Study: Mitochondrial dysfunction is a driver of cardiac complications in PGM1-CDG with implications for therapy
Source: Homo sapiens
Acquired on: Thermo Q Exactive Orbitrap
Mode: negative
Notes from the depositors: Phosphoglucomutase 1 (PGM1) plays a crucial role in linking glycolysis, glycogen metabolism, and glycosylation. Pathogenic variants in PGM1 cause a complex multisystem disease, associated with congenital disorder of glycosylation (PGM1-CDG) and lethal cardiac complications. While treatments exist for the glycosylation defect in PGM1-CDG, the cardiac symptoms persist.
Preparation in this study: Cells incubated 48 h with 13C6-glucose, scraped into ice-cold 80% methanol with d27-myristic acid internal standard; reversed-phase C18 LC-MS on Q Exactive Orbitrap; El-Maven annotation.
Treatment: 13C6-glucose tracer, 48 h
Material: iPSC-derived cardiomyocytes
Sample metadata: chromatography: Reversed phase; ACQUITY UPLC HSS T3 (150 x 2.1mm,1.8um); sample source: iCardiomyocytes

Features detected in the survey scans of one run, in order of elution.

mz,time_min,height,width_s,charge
141.017,4.26,1.1e7,4,-
115.921,4.35,2.9e6,22,-
142.020,4.35,5.4e5,13,-
119.035,4.39,3.8e6,3,-
141.017,4.40,1.2e7,6,-
141.017,4.44,1.1e7,5,-
116.929,4.49,8.0e6,3,-
119.035,4.60,2.9e6,2,-
115.921,4.65,2.9e6,12,-
141.017,4.67,1.1e7,2,1
115.921,4.68,2.7e6,7,-
156.013,4.68,2.1e6,2,1
155.002,4.69,2.7e6,111,-
142.020,4.69,5.3e5,3,-
119.035,4.70,4.0e6,14,-
116.929,4.71,8.0e6,4,-
140.012,4.75,2.0e6,5,-
141.017,4.76,1.2e7,5,1
156.013,4.77,2.2e6,6,-
116.929,4.79,9.4e6,2,-
156.013,4.84,2.2e6,10,-
119.035,4.89,3.9e6,8,-
116.929,4.91,8.1e6,4,-
141.017,4.97,1.3e7,13,-
155.002,4.97,2.8e6,22,-
116.929,4.98,8.9e6,2,-
116.929,5.00,1.0e7,2,-
164.072,5.00,3.4e6,13,-
115.921,5.00,2.9e6,3,-
156.103,5.00,2.4e6,26,-
156.013,5.00,2.3e6,128,-
140.012,5.00,1.8e6,81,-
127.001,5.00,1.7e6,70,-
223.020,5.00,5.6e5,133,-
141.017,5.03,1.2e7,2,-
212.075,5.07,1.4e7,115,-
141.017,5.07,1.2e7,5,-
115.921,5.10,2.7e6,6,-
148.053,5.11,2.1e6,7,-
119.035,5.14,4.4e6,11,-
116.929,5.15,1.1e7,4,-
115.921,5.15,2.9e6,27,-
155.002,5.15,2.8e6,18,-
148.053,5.18,3.1e6,5,-
148.053,5.28,4.0e6,5,-
132.012,5.31,5.6e5,11,-
141.017,5.32,1.2e7,9,-
156.103,5.32,3.7e6,207,1
217.003,5.32,1.7e6,278,-
141.017,5.35,1.1e7,3,-
148.053,5.38,5.7e6,6,-
116.929,5.40,9.8e6,2,-
148.053,5.42,6.0e6,2,-
146.046,5.42,5.4e6,14,-
149.056,5.42,3.7e6,14,-
146.046,5.47,5.8e6,4,-
149.056,5.47,3.9e6,4,-
119.035,5.48,4.1e6,17,-
116.929,5.57,1.2e7,8,-
148.053,5.57,6.9e6,11,-
146.046,5.57,6.2e6,7,-
151.063,5.57,1.9e6,22,-
235.973,5.58,1.7e7,82,-
115.921,5.62,2.8e6,4,-
151.063,5.62,2.1e6,6,-
221.958,5.62,1.9e6,268,-
119.035,5.64,4.7e6,5,-
116.929,5.65,1.2e7,4,-
115.921,5.67,3.1e6,35,-
177.968,5.67,1.2e6,140,-
317.976,5.71,2.2e6,122,-
119.035,5.72,3.9e6,3,-
148.053,5.73,7.6e6,4,-
208.950,5.74,2.2e6,76,-
151.063,5.74,2.2e6,5,-
149.056,5.75,4.8e6,17,-
164.072,5.78,1.2e7,11,-
146.046,5.79,8.3e6,13,-
119.035,5.79,4.2e6,5,-
148.053,5.83,1.1e7,7,-
150.059,5.84,6.0e6,33,-
147.049,5.84,3.6e6,33,-
158.119,5.84,3.4e6,11,1
246.074,5.84,1.6e6,7,-
340.033,5.84,1.0e6,7,-
147.045,5.84,6.0e5,4,-
341.030,5.85,1.6e6,8,1
253.987,5.85,6.5e5,7,1
149.056,5.87,6.9e6,7,-
148.053,5.88,1.1e7,4,-
116.929,5.91,1.3e7,2,-
151.063,5.93,3.3e6,12,-
148.053,5.94,1.2e7,4,-
116.929,5.97,1.3e7,3,-
149.056,5.97,7.7e6,6,-
150.059,5.99,7.4e6,5,-
151.063,5.99,3.7e6,2,1
148.053,6.00,1.3e7,5,-
141.017,6.00,1.3e7,33,-
119.035,6.00,4.3e6,9,-
155.002,6.00,3.2e6,44,-
150.059,6.05,7.1e6,4,-
189.052,6.05,6.9e5,11,1
150.059,6.10,7.7e6,4,-
151.063,6.10,3.9e6,6,-
316.978,6.10,1.8e6,72,1
220.960,6.10,1.3e6,124,-
160.062,6.10,8.6e5,8,-
300.127,6.10,6.7e5,70,-
148.053,6.11,1.4e7,7,-
149.056,6.12,8.5e6,9,-
116.929,6.15,1.6e7,16,-
147.049,6.15,4.6e6,15,-
213.908,6.15,8.0e5,58,-
318.973,6.15,7.3e5,70,-
141.017,6.16,1.3e7,8,-
127.001,6.16,1.8e6,82,-
302.963,6.16,5.8e5,85,-
148.053,6.17,1.4e7,3,-
116.929,6.17,1.4e7,2,-
119.035,6.20,4.6e6,13,-
150.059,6.21,8.8e6,5,-
271.940,6.21,1.4e6,121,-
148.053,6.22,1.7e7,5,-
147.049,6.22,5.2e6,5,-
151.063,6.22,4.4e6,7,-
303.960,6.22,7.5e5,103,-
174.955,6.22,6.7e5,101,-
149.056,6.24,1.2e7,7,-
115.921,6.25,3.0e6,2,-
146.046,6.27,1.4e7,2,-
119.035,6.28,4.8e6,14,-
149.056,6.29,1.2e7,4,-
150.059,6.29,1.1e7,4,-
151.063,6.31,6.3e6,6,-
141.017,6.32,1.1e7,4,-
266.998,6.36,5.7e5,32,-
265.994,6.37,5.7e5,54,-
147.049,6.39,1.6e7,6,-
151.063,6.39,1.5e7,5,-
130.042,6.40,3.6e6,6,-
141.017,6.41,6.9e6,6,-
128.035,6.41,3.8e6,8,-
131.045,6.43,2.8e6,6,-
194.906,6.44,7.6e5,51,-
355.032,6.44,5.4e5,20,-
105.066,6.45,1.2e6,22,-
322.104,6.45,6.1e5,20,-
191.020,6.45,5.5e5,20,-
132.049,6.46,3.0e6,6,-
129.039,6.46,1.9e6,6,-
297.112,6.46,5.1e5,12,-
116.928,6.48,8.0e6,5,-
130.042,6.48,6.8e6,3,-
319.093,6.48,1.1e6,20,-
320.097,6.48,1.0e6,20,-
106.069,6.48,5.9e5,20,-
128.035,6.49,6.6e6,14,-
131.045,6.49,4.1e6,3,-
133.052,6.49,1.7e6,16,-
245.971,6.49,1.4e6,15,-
102.056,6.50,4.1e6,22,-
103.059,6.50,3.4e6,21,-
104.063,6.50,2.3e6,21,-
247.977,6.50,1.6e6,16,-
248.981,6.50,9.2e5,15,-
249.984,6.50,8.5e5,14,-
185.977,6.50,8.0e5,14,-
321.100,6.50,7.7e5,19,-
183.971,6.50,7.3e5,13,-
186.981,6.50,6.4e5,12,-
318.090,6.52,8.1e5,20,-
354.029,6.53,6.2e5,19,-
317.087,6.56,9.2e5,19,-
116.929,6.58,1.1e7,6,-
104.035,6.58,5.3e5,22,-
100.031,6.58,5.2e5,19,-
119.035,6.59,4.6e6,8,-
103.031,6.59,7.3e5,21,-
116.929,6.60,1.1e7,2,-
141.017,6.60,8.2e6,5,-
134.037,6.60,3.5e6,31,-
263.993,6.62,8.8e5,47,-
132.049,6.63,1.8e6,7,-
264.991,6.63,9.3e5,54,-
228.049,6.63,6.9e5,37,-
264.996,6.63,5.4e5,41,-
170.035,6.64,9.5e5,43,-
116.929,6.66,1.2e7,3,-
262.984,6.66,9.1e5,22,-
261.986,6.66,8.3e5,44,-
171.038,6.67,5.5e5,38,-
230.055,6.69,7.5e5,41,-
135.040,6.70,5.1e6,9,-
168.028,6.70,9.4e5,22,-
116.929,6.71,1.5e7,4,-
132.030,6.71,9.1e6,8,-
141.017,6.72,1.3e7,11,-
132.030,6.75,1.2e7,3,-
134.037,6.77,1.2e7,6,-
